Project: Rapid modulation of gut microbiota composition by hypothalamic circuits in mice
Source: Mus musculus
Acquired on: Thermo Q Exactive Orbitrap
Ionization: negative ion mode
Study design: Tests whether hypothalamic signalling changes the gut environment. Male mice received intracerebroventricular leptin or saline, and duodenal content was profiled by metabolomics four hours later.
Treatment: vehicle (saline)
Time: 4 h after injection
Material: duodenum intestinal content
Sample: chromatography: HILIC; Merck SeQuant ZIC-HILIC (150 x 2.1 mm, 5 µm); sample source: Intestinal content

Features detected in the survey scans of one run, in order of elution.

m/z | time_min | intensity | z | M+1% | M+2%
134.8663 | 5.36 | 3.2e5 | - | - | -
706.3135 | 5.36 | 1.8e5 | 1 | 36 | -
90.9807 | 5.36 | 1.6e5 | - | - | -
183.0052 | 5.36 | 8.5e4 | - | - | -
90.9962 | 5.36 | 5.7e4 | - | - | -
555.3187 | 5.36 | 4.6e4 | - | - | -
228.9010 | 5.36 | 3.9e4 | - | - | -
163.0160 | 5.36 | 3.1e4 | - | - | -
157.8728 | 5.36 | 2.7e4 | - | - | -
461.1088 | 5.41 | 6.3e5 | 1 | 21 | -
163.0622 | 5.41 | 3.2e5 | - | - | -
401.1568 | 5.41 | 9.4e4 | - | - | -
253.0505 | 5.41 | 7.5e4 | - | - | -
451.0800 | 5.41 | 7.0e4 | - | - | -
182.9219 | 5.41 | 6.4e4 | - | - | -
246.9921 | 5.41 | 5.8e4 | - | - | -
666.1634 | 5.41 | 2.5e4 | - | - | -
230.9976 | 5.46 | 5.5e5 | 1 | 8 | -
145.0153 | 5.46 | 4.7e5 | - | - | -
136.8643 | 5.46 | 1.6e5 | - | - | -
228.9852 | 5.46 | 1.6e5 | - | - | -
547.1448 | 5.46 | 4.2e4 | - | - | -
182.9251 | 5.46 | 3.0e4 | - | - | -
185.0574 | 5.52 | 9.5e4 | - | - | -
277.9975 | 5.52 | 5.8e4 | - | - | -
325.1845 | 5.52 | 4.6e4 | - | - | -
127.9405 | 5.52 | 2.4e4 | - | - | -
91.0275 | 5.57 | 1.6e5 | - | - | -
168.9822 | 5.62 | 3.4e5 | - | - | -
245.0779 | 5.62 | 1.7e5 | - | - | -
649.3603 | 5.62 | 7.0e4 | 1 | 40 | -
217.0833 | 5.62 | 6.9e4 | - | - | -
91.0291 | 5.68 | 5.5e4 | - | - | -
519.2884 | 5.68 | 4.8e4 | - | - | -
71.7951 | 5.68 | 3.5e4 | - | - | -
79.9544 | 5.73 | 3.1e4 | - | - | -
473.1454 | 5.79 | 8.8e5 | 1 | 26 | -
128.5744 | 5.79 | 5.3e5 | - | - | -
515.3193 | 5.79 | 2.6e5 | - | - | -
515.2475 | 5.79 | 2.2e5 | - | - | -
128.8251 | 5.79 | 1.4e5 | - | - | -
408.0903 | 5.79 | 1.3e5 | - | - | -
337.0388 | 5.79 | 1.3e5 | - | - | -
513.9656 | 5.79 | 7.5e4 | - | - | -
271.1278 | 5.79 | 7.1e4 | - | - | -
91.0118 | 5.79 | 6.5e4 | - | - | -
514.3247 | 5.84 | 8.0e5 | 1 | 37 | -
514.3361 | 5.84 | 2.7e5 | - | - | -
91.9908 | 5.84 | 1.6e5 | - | - | -
79.9564 | 5.84 | 3.8e4 | - | - | -
61.9882 | 5.89 | 9.0e5 | - | - | -
357.0797 | 5.89 | 8.3e5 | - | - | -
531.2993 | 5.89 | 1.4e5 | - | - | -
177.0414 | 5.89 | 9.6e4 | - | - | -
547.2937 | 5.89 | 8.5e4 | - | - | -
188.0362 | 5.89 | 4.2e4 | - | - | -
453.2854 | 5.95 | 3.2e4 | - | - | -
137.0004 | 5.95 | 2.8e4 | - | - | -
128.0705 | 6.01 | 3.3e5 | - | - | -
232.9764 | 6.01 | 2.4e5 | - | - | -
513.2319 | 6.01 | 1.8e5 | - | - | -
526.2463 | 6.01 | 5.0e4 | - | - | -
106.0058 | 6.01 | 3.5e4 | - | - | -
423.2751 | 6.01 | 3.2e4 | - | - | -
229.0833 | 6.06 | 9.6e4 | - | - | -
88.0045 | 6.06 | 4.3e4 | - | - | -
244.9857 | 6.06 | 2.7e4 | - | - | -
159.0314 | 6.06 | 2.6e4 | - | - | -
175.0256 | 6.12 | 8.4e5 | 1 | 6 | -
86.0001 | 6.12 | 7.8e5 | - | - | -
266.0626 | 6.12 | 7.1e5 | - | - | -
528.2628 | 6.12 | 5.9e5 | 1 | 28 | -
147.0310 | 6.12 | 5.0e5 | - | - | -
171.1036 | 6.12 | 4.2e5 | - | - | -
149.0464 | 6.12 | 3.9e5 | - | - | -
162.8402 | 6.12 | 2.6e5 | - | - | -
66.0097 | 6.12 | 2.6e5 | - | - | -
136.8643 | 6.12 | 2.6e5 | - | - | -
231.9318 | 6.12 | 2.0e5 | - | - | -
99.0096 | 6.12 | 1.9e5 | - | - | -
146.0293 | 6.12 | 1.9e5 | - | - | -
208.0289 | 6.12 | 1.9e5 | - | - | -
103.0047 | 6.12 | 1.9e5 | - | - | -
211.0020 | 6.12 | 1.8e5 | - | - | -
119.0362 | 6.12 | 1.7e5 | - | - | -
228.9851 | 6.12 | 1.6e5 | - | - | -
228.9824 | 6.12 | 1.5e5 | - | - | -
254.9814 | 6.12 | 1.4e5 | - | - | -
169.0516 | 6.12 | 1.3e5 | - | - | -
173.0465 | 6.12 | 1.1e5 | - | - | -
236.0051 | 6.12 | 1.1e5 | - | - | -
144.9929 | 6.12 | 9.3e4 | - | - | -
83.0255 | 6.12 | 8.9e4 | - | - | -
96.9610 | 6.12 | 7.6e4 | - | - | -
183.0051 | 6.12 | 7.0e4 | - | - | -
138.0320 | 6.12 | 5.9e4 | - | - | -
124.0164 | 6.12 | 5.6e4 | - | - | -
118.9053 | 6.12 | 4.6e4 | - | - | -
140.0365 | 6.12 | 4.5e4 | - | - | -
72.9933 | 6.12 | 4.5e4 | - | - | -
